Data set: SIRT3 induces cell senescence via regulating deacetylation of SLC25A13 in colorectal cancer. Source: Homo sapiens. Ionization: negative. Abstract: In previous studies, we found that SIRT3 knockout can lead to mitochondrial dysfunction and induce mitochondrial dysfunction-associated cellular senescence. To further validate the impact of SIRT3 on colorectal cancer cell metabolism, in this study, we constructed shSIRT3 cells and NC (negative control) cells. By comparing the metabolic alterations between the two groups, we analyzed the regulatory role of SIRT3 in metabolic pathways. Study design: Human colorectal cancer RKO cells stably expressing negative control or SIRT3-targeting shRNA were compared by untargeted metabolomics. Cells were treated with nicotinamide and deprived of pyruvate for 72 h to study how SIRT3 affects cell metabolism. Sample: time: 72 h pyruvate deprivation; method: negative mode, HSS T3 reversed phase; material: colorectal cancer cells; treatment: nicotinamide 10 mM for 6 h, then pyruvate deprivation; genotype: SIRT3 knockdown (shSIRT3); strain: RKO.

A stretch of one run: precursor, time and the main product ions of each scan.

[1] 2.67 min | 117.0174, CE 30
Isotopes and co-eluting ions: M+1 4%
59.0121 / 0.043 | 72.0073 / 0.054 | 73.0277 / 1.000 | 74.0229 / 0.100 | 74.0311 / 0.041 | 99.0068 / 0.091 | 99.9239 / 0.176 | 117.0174 / 0.231

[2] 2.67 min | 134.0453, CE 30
92.0235 / 1.000

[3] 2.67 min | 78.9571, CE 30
63.9606 / 0.021 | 69.4001 / 0.013 | 78.9572 / 1.000

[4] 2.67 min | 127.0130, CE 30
71.0120 / 0.146 | 82.0280 / 1.000 | 84.0437 / 0.299 | 127.0129 / 0.169

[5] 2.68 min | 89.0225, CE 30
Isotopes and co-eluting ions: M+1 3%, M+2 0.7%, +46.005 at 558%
60.9913 / 0.107 | 68.0566 / 0.063 | 71.0119 / 0.026 | 87.0072 / 0.024 | 89.0225 / 1.000

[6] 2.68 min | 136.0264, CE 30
92.0235 / 0.396 | 93.0205 / 0.239 | 93.0268 / 1.000

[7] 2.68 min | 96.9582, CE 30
78.9572 / 1.000 | 96.9582 / 0.627

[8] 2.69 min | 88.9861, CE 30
59.0120 / 0.049 | 60.9913 / 1.000 | 71.0120 / 0.184 | 87.0069 / 0.116 | 88.9862 / 0.601

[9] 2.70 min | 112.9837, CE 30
68.9939 / 1.000 | 69.0328 / 0.167 | 85.0277 / 0.100

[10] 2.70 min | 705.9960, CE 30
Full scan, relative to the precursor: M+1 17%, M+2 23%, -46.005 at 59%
78.9573 / 0.050 | 230.8538 / 0.114 | 248.8643 / 0.100 | 262.9147 / 0.089 | 272.8640 / 0.082 | 344.8851 / 0.083 | 395.8959 / 0.046 | 413.9064 / 0.389 | 431.9157 / 0.041 | 456.9123 / 1.000 | 457.9129 / 0.074 | 474.9228 / 0.473 | 475.9325 / 0.046 | 488.9013 / 0.081 | 659.9912 / 0.411 | 660.9949 / 0.065

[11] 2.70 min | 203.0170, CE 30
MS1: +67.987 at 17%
135.0293 / 1.000 | 136.0336 / 0.044

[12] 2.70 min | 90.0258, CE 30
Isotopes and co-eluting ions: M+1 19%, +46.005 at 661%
60.9913 / 0.075 | 61.9946 / 0.050 | 62.9955 / 0.025 | 72.0152 / 0.042 | 90.0259 / 1.000
